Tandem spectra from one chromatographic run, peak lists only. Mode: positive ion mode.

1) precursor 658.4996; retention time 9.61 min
weak, up to 10% | 101.068, 163.147, 191.065, 207.064, 225.073, 269.105, 300.279, 309.090, 324.126, 334.252, 335.163, 417.233, 433.248, 455.362, 459.277, 489.325, 503.306, 548.298, 548.393, 562.488, 615.398, 656.029
medium, 10 to 30% | 209.084, 221.040, 295.018, 416.242, 432.234, 434.253, 435.255, 499.733, 543.954, 545.374, 546.270, 546.385
strong, over 30% | 656.486, 658.502

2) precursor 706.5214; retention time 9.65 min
weak, up to 10% | 133.065, 135.115, 137.092, 161.135, 170.080, 175.116, 193.119, 201.167, 219.170, 230.187, 246.111, 250.139, 267.094, 275.168, 287.098, 307.124, 449.315, 498.374, 551.442, 552.413, 605.448
medium, 10 to 30% | 133.102, 163.129, 178.087, 194.117, 265.089, 288.117, 337.235, 338.239, 353.267, 425.325, 448.339, 703.077
strong, over 30% | 177.085, 265.172, 706.518

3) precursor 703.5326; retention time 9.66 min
weak, up to 10% | 209.115, 210.135, 248.161, 282.212, 300.043, 328.184, 369.209, 552.343, 700.400
medium, 10 to 30% | 105.065, 161.129, 178.089, 179.098, 184.093, 202.126, 207.045, 242.119, 266.175, 281.195, 318.192, 353.269, 380.309, 410.300, 425.322, 497.359, 559.515, 577.908, 581.999, 594.393, 595.396, 603.535, 605.456
strong, over 30% | 177.087, 193.114, 265.178, 337.232

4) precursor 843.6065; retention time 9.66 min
weak, up to 10% | 181.046, 209.088, 240.109, 251.060, 277.077, 291.082, 306.121, 311.115, 319.230, 322.212, 335.215, 389.293, 408.124, 439.262, 465.875, 467.123, 527.435, 551.329, 559.346, 563.388, 570.401, 571.276, 591.476, 661.359, 731.496, 732.437, 789.528, 839.658, 840.493
medium, 10 to 30% | 307.260, 341.185, 425.234, 783.594, 783.625, 784.592
strong, over 30% | 843.606

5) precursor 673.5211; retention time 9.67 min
weak, up to 10% | 96.053, 104.951, 109.102, 159.112, 161.139, 169.100, 178.107, 194.126, 209.148, 215.092, 216.124, 226.086, 237.178, 238.145, 266.177, 271.122, 336.996, 338.244, 350.157, 353.258, 362.343, 365.143, 409.311, 425.328, 497.381, 497.415, 498.383, 532.247, 535.468, 629.385, 670.499, 671.510
medium, 10 to 30% | 265.175, 337.233
strong, over 30% | 177.087, 193.118

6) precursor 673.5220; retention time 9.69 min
weak, up to 10% | 133.097, 163.048, 163.148, 177.060, 178.089, 194.103, 195.124, 209.150, 217.196, 225.200, 266.180, 275.060, 279.104, 338.242, 339.241, 346.747, 353.271, 413.986, 425.323, 426.331, 432.148, 497.381, 511.451, 671.506
medium, 10 to 30% | 193.118
strong, over 30% | 177.088, 265.178, 337.234

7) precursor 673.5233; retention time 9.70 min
weak, up to 10% | 110.102, 123.122, 162.100, 165.110, 175.144, 187.086, 211.093, 237.082, 246.228, 249.151, 255.240, 266.164, 282.236, 289.139, 306.201, 313.203, 338.233, 339.245, 351.216, 361.183, 435.196, 479.211, 491.233, 498.383, 513.263, 580.099, 589.442, 671.452, 671.499, 671.550
medium, 10 to 30% | 193.116, 265.176, 425.320, 497.378
strong, over 30% | 177.087, 337.232

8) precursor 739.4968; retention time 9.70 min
weak, up to 10% | 162.977, 203.108, 221.085, 235.128, 242.090, 258.237, 281.062, 309.139, 310.139, 363.191, 411.099, 433.358, 455.211, 469.376, 485.102, 495.327, 499.392, 511.217, 526.993, 538.335, 567.314, 570.384, 575.416, 575.442, 599.509, 623.370, 623.403, 625.400, 701.420, 702.428, 736.495, 736.560, 736.620, 737.375, 737.492
strong, over 30% | 739.500

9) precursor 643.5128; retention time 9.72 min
weak, up to 10% | 138.098, 177.159, 178.088, 179.100, 191.100, 192.101, 195.117, 201.173, 209.150, 221.074, 230.205, 265.184, 268.194, 280.149, 300.232, 338.248, 353.263, 354.270, 477.152, 489.924, 498.383, 499.368, 519.361, 561.972, 602.381, 640.377, 640.918, 641.410, 641.515
medium, 10 to 30% | 194.122
strong, over 30% | 177.087, 193.118, 337.236, 497.380

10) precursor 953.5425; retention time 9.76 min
weak, up to 10% | 107.042, 163.011, 164.115, 225.063, 290.174, 314.164, 458.211, 471.225, 472.252, 513.235, 529.282, 564.174, 565.225, 620.264, 621.298, 622.308, 677.369, 711.282, 712.278, 719.402, 731.501, 785.345, 823.449, 824.405, 826.423
medium, 10 to 30% | 149.054, 163.106, 415.168, 620.308, 676.356, 732.425
strong, over 30% | 563.226, 564.233, 619.298, 675.351, 731.424

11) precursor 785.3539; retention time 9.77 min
weak, up to 10% | 297.104, 311.110, 687.916
medium, 10 to 30% | 145.065, 150.058, 163.114, 201.091, 219.168, 220.173, 231.108, 265.107, 410.279, 415.164, 416.176, 563.151, 564.232, 619.295, 620.291, 711.262
strong, over 30% | 107.051, 563.231

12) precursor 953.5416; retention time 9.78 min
weak, up to 10% | 205.115, 237.110, 268.131, 336.121, 372.074, 398.400, 416.174, 453.228, 521.361, 527.311, 528.297, 564.120, 619.135, 677.397, 678.333, 730.219, 733.529, 767.355, 767.400
medium, 10 to 30% | 149.056, 471.242, 565.240, 619.340, 620.282, 670.950, 676.346, 729.285, 823.406
strong, over 30% | 163.112, 415.176, 563.222, 564.221, 619.289, 675.350, 731.405, 732.410

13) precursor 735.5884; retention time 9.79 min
weak, up to 10% | 107.048, 206.111, 215.150, 252.128, 265.245, 275.217, 280.135, 335.269, 381.273, 392.207, 393.232, 393.270, 409.314, 410.257, 410.278, 511.339, 521.341, 539.423, 569.314, 577.454, 623.460, 624.471, 651.539, 652.530, 733.440
medium, 10 to 30% | 163.110, 427.281, 493.408, 522.394, 732.421, 735.595
strong, over 30% | 279.133, 391.258, 392.270, 409.268, 521.401

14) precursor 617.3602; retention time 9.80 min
weak, up to 10% | 149.053, 163.106, 205.121, 231.098, 259.157, 260.238, 267.018, 274.939, 287.331, 291.046, 307.128, 308.199, 317.077, 320.150, 334.103, 335.080, 336.124, 338.123, 355.131, 382.259, 393.978, 403.162, 413.973, 457.991, 475.986, 569.287, 570.309, 576.215
medium, 10 to 30% | 220.175, 333.116, 351.123, 540.015, 551.278
strong, over 30% | 219.170

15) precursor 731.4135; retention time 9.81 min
weak, up to 10% | 164.114, 204.168, 205.118, 215.039, 287.140, 297.150, 301.159, 320.233, 363.311, 376.135, 391.228, 538.294, 538.316, 539.405, 560.402, 562.275, 564.236, 565.279, 651.741, 699.421, 701.445
medium, 10 to 30% | 128.062, 147.081, 149.059, 219.167, 238.083, 295.176, 306.175, 391.262, 563.241, 569.298, 588.447, 701.493, 727.994
strong, over 30% | 163.109, 731.422

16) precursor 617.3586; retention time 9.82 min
weak, up to 10% | 115.074, 121.095, 159.080, 161.102, 163.114, 184.978, 189.090, 221.173, 289.086, 291.097, 308.135, 316.083, 317.083, 333.118, 334.050, 334.112, 338.133, 350.121, 351.939, 377.105, 415.961, 433.125, 475.210, 477.767, 477.981, 513.224, 551.298, 553.782, 569.295, 589.311, 595.215
medium, 10 to 30% | 220.175, 351.119, 540.003
strong, over 30% | 219.172

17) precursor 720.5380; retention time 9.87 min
weak, up to 10% | 111.070, 124.053, 133.100, 186.151, 232.134, 234.137, 260.117, 267.109, 276.154, 278.074, 278.100, 362.179, 362.237, 384.161, 450.278, 496.251, 498.287, 548.400, 566.411, 567.304, 606.838, 620.457, 678.509, 702.586, 717.425, 717.496
medium, 10 to 30% | 216.135, 278.141, 372.259, 436.264, 452.300, 455.285, 496.294, 608.415, 609.411
strong, over 30% | 720.543

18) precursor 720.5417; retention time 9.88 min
weak, up to 10% | 141.091, 170.054, 173.077, 207.115, 233.120, 252.126, 289.128, 324.139, 342.166, 357.073, 372.252, 374.250, 390.263, 391.266, 392.294, 402.202, 437.265, 453.315, 457.239, 458.408, 473.321, 497.325, 530.371, 563.477, 564.456, 567.430, 605.344, 633.500, 685.426
medium, 10 to 30% | 278.135, 436.272, 452.300, 496.288, 609.415
strong, over 30% | 608.412, 720.540

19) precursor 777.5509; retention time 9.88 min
weak, up to 10% | 163.038, 167.052, 175.066, 191.148, 196.034, 223.111, 225.042, 231.170, 237.077, 243.013, 267.063, 268.083, 279.234, 283.073, 285.095, 338.162, 342.160, 401.145, 488.291, 491.233, 514.455, 717.499, 717.549, 735.617, 774.634, 775.421
medium, 10 to 30% | 221.079, 249.111, 265.076, 355.069, 605.400, 663.402, 665.419
strong, over 30% | 267.087, 775.536, 777.549

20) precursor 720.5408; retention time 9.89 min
weak, up to 10% | 153.130, 173.079, 207.065, 211.106, 214.112, 234.144, 340.172, 347.280, 367.199, 435.214, 437.290, 438.283, 491.324, 496.986, 549.386, 564.427, 604.535, 608.363, 610.428, 660.505, 704.481, 717.436
medium, 10 to 30% | 191.145, 260.131, 278.135, 279.141, 324.146, 384.167, 390.265, 436.274, 452.301, 497.295, 609.434
strong, over 30% | 496.292, 608.414, 720.539

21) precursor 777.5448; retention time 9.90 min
weak, up to 10% | 205.081, 266.075, 279.119, 300.058, 341.305, 355.069, 372.060, 381.148, 409.255, 511.363, 619.322, 630.444, 662.455, 737.004
medium, 10 to 30% | 177.094, 223.070, 229.100, 249.069, 257.096, 267.087, 281.049, 285.092, 299.081, 305.194, 311.212, 341.168, 491.258, 512.359, 663.400, 667.324, 724.802, 760.569, 774.721, 775.618
strong, over 30% | 775.525, 777.540

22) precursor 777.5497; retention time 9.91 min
medium, 10 to 30% | 163.110, 189.126, 218.152, 220.177, 265.075, 267.085, 293.189, 294.183, 305.177, 322.225, 355.076, 356.112, 363.263, 409.247, 455.300, 482.856, 512.360, 514.359, 554.315, 555.421, 555.726, 556.415, 568.436, 576.426, 607.488, 608.497, 717.536, 759.568, 775.240, 775.518
strong, over 30% | 219.175, 511.362, 513.368, 774.593, 775.591, 777.548

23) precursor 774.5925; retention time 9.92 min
weak, up to 10% | 163.111, 177.087, 216.754, 220.174, 249.122, 266.099, 285.093, 299.165, 307.321, 344.177, 349.251, 453.272, 455.366, 492.155, 497.320, 497.346, 511.293, 558.290, 607.479, 608.486, 717.538, 760.572
medium, 10 to 30% | 249.081, 267.080, 293.194, 363.276, 513.365, 553.402, 555.416, 556.420, 647.448, 759.574
strong, over 30% | 219.173, 511.357, 512.352, 774.594

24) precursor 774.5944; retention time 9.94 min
weak, up to 10% | 144.062, 147.075, 151.107, 180.153, 207.038, 241.145, 249.065, 250.128, 293.175, 295.214, 311.306, 339.124, 433.138, 453.016, 497.331, 498.357, 554.405, 605.387, 664.420, 703.493, 772.534
medium, 10 to 30% | 163.112, 203.132, 220.180, 285.006, 305.190, 306.194, 455.288, 456.282, 556.422, 607.478
strong, over 30% | 219.171, 511.346, 512.356, 555.415, 774.583

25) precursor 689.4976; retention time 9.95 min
weak, up to 10% | 107.963, 120.052, 149.058, 173.086, 175.137, 190.904, 223.072, 274.108, 282.280, 307.212, 313.075, 340.279, 354.060, 354.135, 355.122, 362.174, 382.009, 421.172, 437.228, 466.257, 474.323, 475.192, 505.405, 557.277, 578.421, 583.140, 587.995, 611.376, 639.985, 669.390, 674.277, 687.484
medium, 10 to 30% | 465.241, 577.373, 578.371
strong, over 30% | 689.495

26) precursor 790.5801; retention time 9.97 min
weak, up to 10% | 192.177, 219.176, 279.092, 290.889, 330.151, 348.180, 348.201, 349.183, 371.142, 395.176, 408.253, 438.274, 465.397, 471.108, 507.315, 528.133, 548.303, 551.498, 577.432, 644.906, 672.994, 677.431, 678.448, 705.318, 723.068, 788.078
medium, 10 to 30% | 186.076, 237.073, 331.170, 675.449, 675.499, 787.952
strong, over 30% | 786.585, 787.595, 788.595, 790.579

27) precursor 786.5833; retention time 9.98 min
weak, up to 10% | 109.096, 144.071, 155.115, 184.066, 186.075, 195.001, 201.959, 219.115, 223.089, 228.988, 246.148, 261.166, 299.260, 336.178, 348.183, 349.180, 354.252, 432.176, 458.146, 561.326, 562.335, 565.274, 611.432, 672.438, 675.459, 676.439, 678.449, 730.511, 783.145, 783.466, 783.512, 784.159, 784.461
medium, 10 to 30% | 674.455, 784.572
strong, over 30% | 786.582

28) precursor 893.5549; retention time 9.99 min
weak, up to 10% | 359.024, 539.151, 541.250, 542.233, 555.244, 583.233, 616.263, 617.259
medium, 10 to 30% | 540.245, 615.255, 893.556
strong, over 30% | 539.241

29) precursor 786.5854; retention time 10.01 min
weak, up to 10% | 120.066, 183.073, 184.074, 241.074, 247.149, 263.264, 272.123, 314.133, 421.275, 433.214, 450.319, 500.319, 504.270, 542.303, 544.325, 560.329, 561.318, 562.335, 563.283, 617.408, 640.315, 671.420, 672.465, 674.394, 674.436, 674.477, 675.452, 682.537, 727.155, 730.524, 739.653, 767.959, 782.903, 784.125
medium, 10 to 30% | 784.570
strong, over 30% | 786.582

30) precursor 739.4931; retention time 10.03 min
weak, up to 10% | 125.086, 137.052, 171.095, 176.084, 186.129, 197.075, 225.092, 228.102, 247.192, 279.132, 320.240, 320.881, 391.257, 392.248, 401.192, 410.273, 423.192, 476.956, 483.322, 493.403, 498.361, 521.373, 565.487, 578.463, 584.439, 599.503, 643.513, 655.532, 678.488, 679.448, 684.437, 736.538, 736.670, 737.467, 737.507
strong, over 30% | 739.491

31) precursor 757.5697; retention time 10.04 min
weak, up to 10% | 127.143, 243.168, 306.211, 366.180, 382.296, 389.181, 397.333, 399.184, 431.248, 432.240, 463.325, 467.333, 508.173, 514.026, 515.258, 515.291, 515.380, 516.370, 518.370, 533.328, 543.361, 544.379, 561.389, 563.381, 567.365, 627.431, 631.553, 646.340, 646.439, 647.511, 656.441, 716.378, 753.516, 753.573
medium, 10 to 30% | 645.437
strong, over 30% | 757.565

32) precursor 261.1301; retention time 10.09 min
weak, up to 10% | 210.881, 221.138, 240.878, 251.901
medium, 10 to 30% | 197.133, 203.151, 215.008, 243.890
strong, over 30% | 261.128

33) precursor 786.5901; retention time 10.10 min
weak, up to 10% | 275.901, 286.165
medium, 10 to 30% | 124.088, 173.151, 237.069, 271.015, 274.148, 279.088, 283.258, 305.987, 335.183, 397.328, 447.686, 495.421, 563.248, 563.359, 593.442, 602.336, 605.464, 617.369, 627.330, 672.487, 674.285, 674.464, 678.446, 699.539, 705.989, 707.961, 783.512, 784.136, 784.225, 784.486
strong, over 30% | 184.073, 783.583, 784.576, 786.583

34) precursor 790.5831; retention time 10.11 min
weak, up to 10% | 115.066, 167.980, 182.068, 184.071, 184.094, 217.097, 286.182, 297.093, 306.189, 342.214, 351.203, 371.235, 399.276, 436.277, 465.245, 470.294, 493.041, 524.343, 544.403, 548.402, 563.199, 587.193, 604.402, 619.403, 675.449, 679.007, 679.482, 705.466, 736.505, 786.591, 788.454, 788.576, 788.680
medium, 10 to 30% | 678.463, 787.592
strong, over 30% | 790.579

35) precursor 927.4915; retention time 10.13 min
weak, up to 10% | 357.012, 587.169, 591.207, 596.178, 625.517, 652.182, 652.280, 809.445, 899.489
medium, 10 to 30% | 341.022, 355.074, 467.402, 533.251, 573.185, 587.123, 588.133, 591.158, 592.161, 647.198, 648.110, 651.192, 653.189, 686.452, 724.966, 820.990, 867.480, 868.637, 869.098, 880.444, 923.672, 927.503
strong, over 30% | 589.181, 646.194, 648.187, 649.192, 650.184

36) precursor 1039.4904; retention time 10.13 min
weak, up to 10% | 229.002, 413.020, 422.211, 533.288, 534.259, 534.435, 535.264, 563.258, 567.283, 596.287, 597.144, 615.249, 671.172, 705.401, 720.441, 825.023, 870.567, 872.493, 872.656, 873.908, 874.355, 874.453, 911.560, 959.019
medium, 10 to 30% | 278.012, 533.249, 592.272, 595.281, 728.897, 815.521, 961.657
strong, over 30% | 593.268, 871.564, 872.575, 873.581

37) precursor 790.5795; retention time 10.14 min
weak, up to 10% | 150.039, 233.169, 279.090, 342.996, 430.067, 447.268, 469.311, 477.172, 478.315, 578.005, 622.018, 622.414, 680.439, 703.447, 705.606, 716.789, 726.470, 731.048, 787.068, 788.632, 789.062
medium, 10 to 30% | 125.097, 184.065, 255.207, 374.201, 408.236, 409.198, 524.278, 541.447, 548.395, 625.061, 641.362, 678.449, 786.539, 786.581
strong, over 30% | 790.571

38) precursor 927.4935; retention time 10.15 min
medium, 10 to 30% | 167.052, 266.994, 296.091, 298.104, 300.074, 301.053, 351.998, 355.078, 356.059, 376.164, 379.215, 415.170, 549.500, 571.014, 587.109, 588.127, 588.197, 590.173, 592.172, 592.243, 618.159, 647.193, 647.266, 648.065, 649.304, 652.184, 677.062, 736.983, 811.007, 843.559, 850.079
strong, over 30% | 589.168, 591.172, 648.194, 649.192, 650.178

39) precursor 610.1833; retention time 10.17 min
weak, up to 10% | 115.961, 175.016, 195.096, 231.075, 241.093, 266.998, 283.061, 286.017, 286.989, 299.057, 345.019, 345.993, 356.102, 357.103, 371.109, 372.098, 379.082, 402.985, 415.038, 416.038, 479.988, 559.396, 561.421, 608.266
medium, 10 to 30% | 147.067, 149.046, 221.087, 281.054, 282.047, 285.009, 300.081, 344.970, 400.986
strong, over 30% | 239.097, 355.068, 356.070

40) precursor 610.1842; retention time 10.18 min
weak, up to 10% | 148.070, 150.046, 169.060, 207.034, 213.039, 283.047, 300.060, 301.062, 326.957, 346.986, 358.077, 402.981, 416.044, 489.085, 607.409
medium, 10 to 30% | 147.063, 149.044, 167.059, 222.088, 267.998, 281.049, 282.051, 286.006, 344.984, 355.031, 357.070, 400.981, 415.034, 418.993
strong, over 30% | 221.085, 239.093, 266.995, 285.012, 299.064, 355.073, 356.073

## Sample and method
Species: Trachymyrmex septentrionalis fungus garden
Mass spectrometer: maXis
Material: fungus garden
Extract: DCM:MeOH 2:1
Method: C18 UHPLC, maXis Q-TOF ESI
Data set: 20180213 NSF FGA metadata MassIVE
Keywords: Fungus-growing Ants, Trachymyrmex septentrionalis
